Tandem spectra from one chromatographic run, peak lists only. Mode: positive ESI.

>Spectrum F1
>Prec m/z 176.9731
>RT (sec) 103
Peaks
84.962 13
93.021 11
97.008 11
98.980 10
115.075 10
130.066 100
131.006 19
131.019 17
131.072 14
133.008 17
134.964 11
149.012 17
158.057 48
159.020 11

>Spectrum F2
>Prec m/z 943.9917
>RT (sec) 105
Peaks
130.065 12
192.038 8
349.425 13
368.019 7
380.887 11
646.096 10
685.878 7
695.608 11
747.503 8
770.009 8
771.931 11
808.003 9
910.404 8
943.990 100

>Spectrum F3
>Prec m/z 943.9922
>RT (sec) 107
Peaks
130.075 13
244.045 12
267.130 13
355.049 11
365.119 14
419.680 17
439.837 10
550.879 14
592.862 11
674.791 10
819.328 10
924.020 14
925.701 10
943.981 100

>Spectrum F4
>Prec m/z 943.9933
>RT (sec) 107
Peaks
198.008 13
340.090 8
367.935 8
384.001 11
478.021 11
531.916 11
600.780 8
646.949 11
686.752 13
721.837 8
821.816 13
871.846 10
873.111 9
943.997 100

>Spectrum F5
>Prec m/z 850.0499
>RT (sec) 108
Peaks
175.991 10
176.990 6
245.938 12
319.937 11
320.921 13
328.964 8
359.949 6
368.968 7
431.946 6
563.961 7
675.979 11
807.995 100
809.004 19
850.037 14

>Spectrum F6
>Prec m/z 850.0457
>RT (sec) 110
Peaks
175.985 9
227.082 7
236.958 8
245.934 16
266.930 6
328.967 7
543.954 13
563.965 9
564.985 6
635.972 6
655.976 6
675.969 10
808.003 100
809.002 20

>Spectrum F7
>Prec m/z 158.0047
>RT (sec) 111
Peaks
78.998 39
85.030 12
89.943 10
97.011 82
103.059 10
106.993 34
108.961 12
116.978 10
116.998 13
125.005 24
128.051 14
130.067 100
132.084 13
148.020 15

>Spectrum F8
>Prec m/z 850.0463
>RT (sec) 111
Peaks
166.929 6
208.969 6
212.922 6
245.940 10
248.920 6
264.935 5
319.932 6
523.950 5
657.995 5
675.985 14
808.000 100
809.017 21
810.022 7
850.041 11

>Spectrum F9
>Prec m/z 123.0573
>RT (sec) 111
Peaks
78.037 12
80.052 69
88.994 2
94.072 2
95.063 3
96.046 9
97.010 2
105.050 3
106.028 4
123.057 100

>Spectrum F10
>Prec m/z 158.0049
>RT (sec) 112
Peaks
78.997 56
90.952 44
97.009 78
106.993 17
124.974 12
125.005 100
130.068 47
131.071 15
132.081 15
153.951 17

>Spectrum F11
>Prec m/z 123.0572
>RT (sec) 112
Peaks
78.037 4
79.043 4
80.052 58
81.054 7
96.047 14
99.005 3
105.048 4
113.029 3
123.057 100

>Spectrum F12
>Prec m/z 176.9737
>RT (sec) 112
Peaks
95.013 17
97.010 32
97.971 16
105.046 13
118.067 13
125.004 14
130.068 100
130.999 20
131.069 18
132.046 12
146.965 15
149.013 26
158.064 25
162.042 15

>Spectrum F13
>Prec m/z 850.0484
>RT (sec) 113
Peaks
95.016 8
155.001 6
175.005 8
212.922 8
230.929 7
317.936 5
319.932 8
320.926 6
337.948 6
452.939 10
543.959 8
583.953 5
808.001 100
809.009 13

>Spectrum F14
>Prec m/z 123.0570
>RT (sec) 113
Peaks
78.036 19
79.042 2
80.051 89
82.053 3
96.047 22
97.897 2
105.047 4
106.031 2
123.057 100

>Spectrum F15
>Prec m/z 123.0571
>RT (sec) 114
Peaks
78.035 10
79.044 4
80.051 86
81.053 3
83.062 2
96.046 27
99.002 3
104.012 2
105.043 4
117.014 3
123.057 100

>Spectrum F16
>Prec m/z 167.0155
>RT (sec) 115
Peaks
75.031 8
78.048 7
84.963 100
92.990 6
93.072 13
102.973 16
104.856 4
113.013 7
120.080 4
120.977 6
124.060 7
125.988 7
153.022 5
162.007 8

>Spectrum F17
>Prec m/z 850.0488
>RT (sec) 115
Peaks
175.990 22
181.913 8
245.935 15
247.932 11
254.975 9
299.928 8
319.936 15
356.976 8
451.948 8
543.960 12
676.003 9
676.984 8
808.002 100
809.003 17

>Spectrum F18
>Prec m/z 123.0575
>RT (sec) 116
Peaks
78.035 13
80.052 73
80.115 1
83.065 3
95.060 4
96.002 3
96.047 15
97.008 3
105.046 5
121.098 5
123.057 100

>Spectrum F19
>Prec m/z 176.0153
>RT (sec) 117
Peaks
78.997 23
84.962 40
93.015 10
97.008 14
112.996 12
116.979 7
117.015 10
118.917 8
119.052 6
130.046 12
130.069 100
135.009 7
146.014 7
158.063 24

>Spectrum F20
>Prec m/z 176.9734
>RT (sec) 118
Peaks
79.001 18
91.054 23
97.009 13
106.019 12
110.073 13
116.984 14
130.068 100
131.079 15
136.926 14
139.039 13
142.024 17
143.015 18
153.011 17
158.061 39

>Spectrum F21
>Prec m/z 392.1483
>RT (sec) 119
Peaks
76.021 23
84.046 37
86.993 19
117.038 100
141.048 15
142.067 15
144.014 16
149.023 34
154.940 17
162.025 38
188.069 16
217.958 18
264.108 22
392.154 22

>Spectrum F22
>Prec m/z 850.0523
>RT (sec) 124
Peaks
182.972 7
242.099 6
245.941 26
246.929 9
263.946 7
319.940 8
471.957 9
543.952 7
543.978 7
563.981 6
608.974 6
675.988 14
807.997 100
808.990 12

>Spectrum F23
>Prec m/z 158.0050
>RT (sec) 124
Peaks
78.999 26
85.034 13
90.937 12
90.950 25
97.010 78
99.052 15
105.046 25
108.961 17
117.054 18
125.008 12
130.067 100
131.062 13
142.068 12
153.002 14

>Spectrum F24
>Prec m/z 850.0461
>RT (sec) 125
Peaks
182.967 8
243.941 7
245.940 19
276.982 8
299.931 14
319.936 15
431.944 8
543.958 9
563.964 8
675.985 8
676.988 7
807.999 100
809.005 18
850.045 11

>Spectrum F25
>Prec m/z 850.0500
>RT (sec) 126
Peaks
154.999 8
175.993 6
236.959 6
245.933 7
299.931 9
337.945 7
339.942 7
387.210 6
431.950 8
451.955 8
471.957 11
675.985 20
808.001 100
809.003 21

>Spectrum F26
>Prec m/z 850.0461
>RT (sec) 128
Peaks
92.031 7
100.984 5
153.005 6
154.999 7
175.988 11
243.942 10
245.931 11
299.924 7
317.934 5
319.934 11
675.978 11
807.996 100
809.004 19
850.051 9

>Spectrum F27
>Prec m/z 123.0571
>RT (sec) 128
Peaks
78.035 3
80.052 85
95.064 4
96.046 15
96.067 3
103.997 3
106.030 3
123.058 100

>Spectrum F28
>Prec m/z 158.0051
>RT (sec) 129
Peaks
79.000 28
84.082 7
84.966 10
92.989 8
97.010 36
99.014 8
106.991 18
111.079 9
114.094 6
116.980 13
125.000 19
130.067 100
137.034 9
144.014 12

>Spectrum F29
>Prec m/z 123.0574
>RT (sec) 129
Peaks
78.036 3
80.052 63
96.046 16
97.007 2
106.030 8
107.029 2
123.058 100

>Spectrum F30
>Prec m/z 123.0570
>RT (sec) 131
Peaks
78.036 3
79.004 4
80.051 81
81.055 6
96.029 4
96.048 21
105.014 2
123.057 100

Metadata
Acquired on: maXis
Preparation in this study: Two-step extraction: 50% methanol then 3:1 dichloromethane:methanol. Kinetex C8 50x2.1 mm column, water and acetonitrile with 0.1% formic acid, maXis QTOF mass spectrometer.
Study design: Mice were infected with Trypanosoma cruzi strains and hearts were sampled during acute and chronic infection alongside uninfected age-matched controls. Hearts were divided into sections from base to apex and extracted with aqueous and organic solvents to map metabolite changes in Chagas disease.
Run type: pooled QC
Dataset: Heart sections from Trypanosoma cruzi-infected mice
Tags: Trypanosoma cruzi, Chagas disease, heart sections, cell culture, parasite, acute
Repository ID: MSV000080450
